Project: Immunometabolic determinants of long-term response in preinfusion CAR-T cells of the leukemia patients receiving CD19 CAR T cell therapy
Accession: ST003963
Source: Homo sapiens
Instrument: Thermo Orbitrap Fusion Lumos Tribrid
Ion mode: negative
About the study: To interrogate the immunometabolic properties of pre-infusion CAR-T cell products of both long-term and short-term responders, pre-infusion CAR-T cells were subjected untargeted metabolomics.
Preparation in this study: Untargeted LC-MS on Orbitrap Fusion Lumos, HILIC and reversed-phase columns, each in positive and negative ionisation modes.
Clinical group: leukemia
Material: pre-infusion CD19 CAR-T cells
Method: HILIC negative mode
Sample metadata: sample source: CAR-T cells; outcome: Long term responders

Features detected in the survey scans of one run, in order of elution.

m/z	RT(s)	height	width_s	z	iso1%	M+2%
113.021	525	2.1e5	5	-	-	-
445.017	525	1.5e5	3	-	-	-
318.877	525	1.3e5	3	-	-	-
96.960	525	8.8e4	2	-	-	-
421.006	525	8.5e4	3	-	-	-
266.968	525	7.9e4	11	-	-	-
168.991	525	5.5e4	6	-	-	-
217.046	525	3.5e4	3	-	-	-
202.103	526	1.5e5	2	-	-	-
202.051	526	1.0e5	9	-	-	-
202.476	526	9.6e4	7	-	-	-
256.918	526	5.9e4	18	-	-	-
259.022	526	5.6e4	4	-	-	-
125.036	526	4.1e4	18	-	-	-
236.957	526	3.9e4	10	-	-	-
202.099	527	3.1e5	2	-	-	-
202.057	527	2.7e5	7	-	-	-
96.971	527	2.0e5	10	-	-	-
210.962	527	1.2e5	14	-	-	-
80.963	527	1.2e5	2	-	-	-
194.955	527	7.8e4	10	-	-	-
632.783	527	7.6e4	10	-	-	-
195.993	527	7.2e4	3	-	-	-
89.814	527	6.6e4	5	-	-	-
159.965	527	6.2e4	15	-	-	-
352.890	527	5.1e4	2	-	-	-
132.946	527	4.4e4	11	-	-	-
186.965	527	4.3e4	11	-	-	-
79.957	527	4.2e4	4	-	-	-
133.002	527	4.1e4	3	-	-	-
226.996	527	3.0e4	8	-	-	-
118.999	527	3.0e4	7	-	-	-
526.825	527	2.9e4	10	-	-	-
260.939	528	6.4e4	10	-	-	-
196.895	528	2.6e5	10	-	-	-
296.895	528	1.2e5	15	-	-	-
211.001	528	1.2e5	7	-	-	-
88.988	528	9.2e4	26	-	-	-
214.996	528	7.5e4	4	-	-	-
350.935	528	7.2e4	6	-	-	-
404.054	528	5.1e4	5	-	-	-
398.886	528	4.7e4	9	-	-	-
446.948	528	4.0e4	7	-	-	-
572.790	528	3.2e4	10	-	-	-
610.801	529	2.9e5	6	-	-	-
510.859	529	1.8e5	10	-	-	-
534.805	529	1.7e5	10	-	-	-
298.858	529	1.5e5	6	-	-	-
348.971	529	1.0e5	7	-	-	-
446.820	529	8.8e4	13	-	-	-
488.878	529	7.1e4	5	-	-	-
448.912	529	6.8e4	5	-	-	-
554.780	529	6.6e4	6	-	-	-
652.757	529	6.5e4	6	-	-	-
424.966	529	5.1e4	7	-	-	-
348.843	529	4.9e4	14	-	-	-
280.847	529	4.2e4	5	-	-	-
634.748	529	4.1e4	4	-	-	-
428.847	529	3.9e4	17	-	-	-
272.089	529	3.2e4	6	-	-	-
448.816	529	2.9e4	11	-	-	-
474.904	529	2.8e4	9	-	-	-
654.764	529	2.8e4	14	-	-	-
474.813	529	1.6e5	10	1	11	-
608.837	529	7.4e4	10	-	-	-
376.927	529	6.9e4	10	-	-	-
418.883	529	4.1e4	6	-	-	-
197.895	529	4.0e4	9	-	-	-
96.963	530	6.6e4	6	-	-	-
194.938	531	1.8e5	7	-	-	-
78.962	531	1.5e5	3	-	-	-
116.983	531	3.6e4	7	-	-	-
78.964	531	3.3e4	6	-	-	-
96.973	531	2.9e5	11	-	-	-
78.962	531	1.9e5	7	-	-	-
194.957	531	1.6e5	11	-	-	-
335.880	531	9.9e4	14	-	-	-
131.035	531	7.7e4	5	-	-	-
194.964	531	4.1e4	8	-	-	-
238.900	531	3.7e4	16	-	-	-
561.735	531	3.7e4	14	-	-	-
330.880	531	3.2e4	16	-	-	-
111.020	532	2.7e5	9	-	-	-
432.857	532	3.9e4	11	-	-	-
124.122	532	2.6e5	8	-	-	-
376.836	532	5.8e4	11	-	-	-
454.814	532	3.8e4	6	-	-	-
338.989	533	3.9e4	5	-	-	-
241.012	533	1.7e5	5	-	-	-
186.125	533	2.7e4	3	-	-	-
273.038	534	1.2e5	6	-	-	-
630.819	534	6.7e4	15	-	-	-
336.876	534	4.9e4	11	-	-	-
232.902	534	4.6e4	18	-	-	-
398.026	534	4.3e4	4	-	-	-
218.933	534	3.6e4	18	-	-	-
434.864	535	2.7e5	14	-	-	-
394.846	535	2.3e5	15	-	-	-
296.870	535	2.3e5	17	-	-	-
73.029	535	1.8e5	3	-	-	-
300.049	535	1.7e5	5	-	-	-
532.841	535	1.6e5	17	-	-	-
255.913	535	1.4e5	17	-	-	-
312.942	535	1.3e5	17	-	-	-
356.862	535	1.3e5	10	-	-	-
346.843	535	1.1e5	18	-	-	-
444.820	535	1.1e5	18	-	-	-
316.967	535	1.1e5	13	-	-	-
374.847	535	1.0e5	10	-	-	-
256.910	535	8.7e4	18	-	-	-
338.916	535	8.0e4	17	-	-	-
454.839	535	5.8e4	8	-	-	-
237.902	535	5.1e4	11	-	-	-
392.858	535	4.5e4	9	-	-	-
315.880	535	4.4e4	11	-	-	-
476.821	535	3.8e4	9	-	-	-
279.015	535	3.6e4	10	-	-	-
312.860	535	3.1e4	10	-	-	-
474.969	535	3.1e4	10	-	-	-
88.004	535	2.4e5	18	-	-	-
103.004	535	2.0e5	2	-	-	-
131.035	535	1.1e5	7	-	-	-
202.114	535	4.8e4	7	-	-	-
89.814	535	4.2e4	4	-	-	-
177.041	535	2.8e4	4	-	-	-
202.475	536	1.2e5	5	-	-	-
212.971	536	2.9e4	4	-	-	-
114.028	536	2.7e5	3	-	-	-
152.960	536	3.7e4	5	-	-	-
202.055	537	2.3e5	4	-	-	-
73.029	537	1.7e5	2	-	-	-
343.995	537	5.3e4	7	-	-	-
212.981	537	4.7e4	5	-	-	-
230.007	537	4.1e4	6	-	-	-
112.999	537	2.9e5	5	-	-	-
420.022	537	2.8e5	5	1	9	-
113.021	537	2.3e5	3	-	-	-
181.038	537	1.5e5	11	-	-	-
201.682	537	1.5e5	2	-	-	-
115.004	537	1.4e5	15	-	-	-
88.040	537	7.2e4	8	-	-	-
89.814	537	4.7e4	3	-	-	-
251.989	537	3.0e4	6	-	-	-
111.020	538	3.0e5	6	-	-	-
202.473	538	1.5e5	6	-	-	-
91.030	538	1.4e5	25	-	-	-
442.004	538	1.1e5	5	-	-	-
291.083	538	9.2e4	5	-	-	-
176.943	538	8.5e4	5	-	-	-
247.093	538	6.4e4	5	-	-	-
168.991	539	5.7e4	8	-	-	-
243.864	539	5.0e4	11	-	-	-
564.779	539	3.5e4	10	-	-	-
539.980	539	2.8e4	6	-	-	-
103.004	539	1.9e5	2	-	-	-
175.025	539	1.3e5	2	-	-	-
236.978	539	6.6e4	7	-	-	-
195.034	539	5.6e4	18	-	-	-
294.881	539	4.2e4	11	-	-	-
208.984	539	3.3e4	3	-	-	-
201.026	539	3.0e4	13	-	-	-
308.887	540	4.2e4	11	-	-	-
195.037	540	3.9e4	10	-	-	-
196.995	540	3.9e4	7	-	-	-
456.164	540	3.6e4	3	-	-	-
184.985	540	2.7e4	9	-	-	-
252.924	540	2.8e5	10	-	-	-
124.122	540	2.1e5	10	-	-	-
460.028	540	1.2e5	5	-	-	-
456.846	540	1.1e5	9	-	-	-
482.009	540	1.0e5	4	-	-	-
466.801	540	6.8e4	7	-	-	-
554.823	540	5.1e4	9	-	-	-
258.950	540	4.9e4	9	-	-	-
260.976	540	4.9e4	7	-	-	-
212.911	540	4.2e4	15	-	-	-
579.987	540	4.1e4	3	-	-	-
330.901	540	3.6e4	9	-	-	-
235.913	540	3.6e4	10	-	-	-
248.866	540	3.5e4	9	-	-	-
232.952	540	3.1e4	4	-	-	-
325.184	540	2.9e4	3	-	-	-
114.028	541	2.9e5	3	-	-	-
128.035	541	2.1e5	21	1	13	-
276.895	541	1.3e5	11	-	-	-
312.891	541	1.1e5	10	-	-	-
298.931	541	6.3e4	9	-	-	-
384.033	541	5.4e4	5	-	-	-
330.870	541	4.5e4	10	-	-	-
294.993	541	3.3e4	8	-	-	-
368.825	541	3.2e4	8	-	-	-
286.945	541	2.8e4	4	-	-	-
429.058	541	8.7e4	4	-	-	-
423.055	541	7.0e4	3	-	-	-
238.911	541	4.7e4	3	-	-	-
244.952	541	4.5e4	3	-	-	-
177.034	541	4.3e4	44	-	-	-
396.854	541	3.4e4	9	-	-	-
324.919	541	3.2e4	2	-	-	-
112.999	542	2.7e5	3	-	-	-
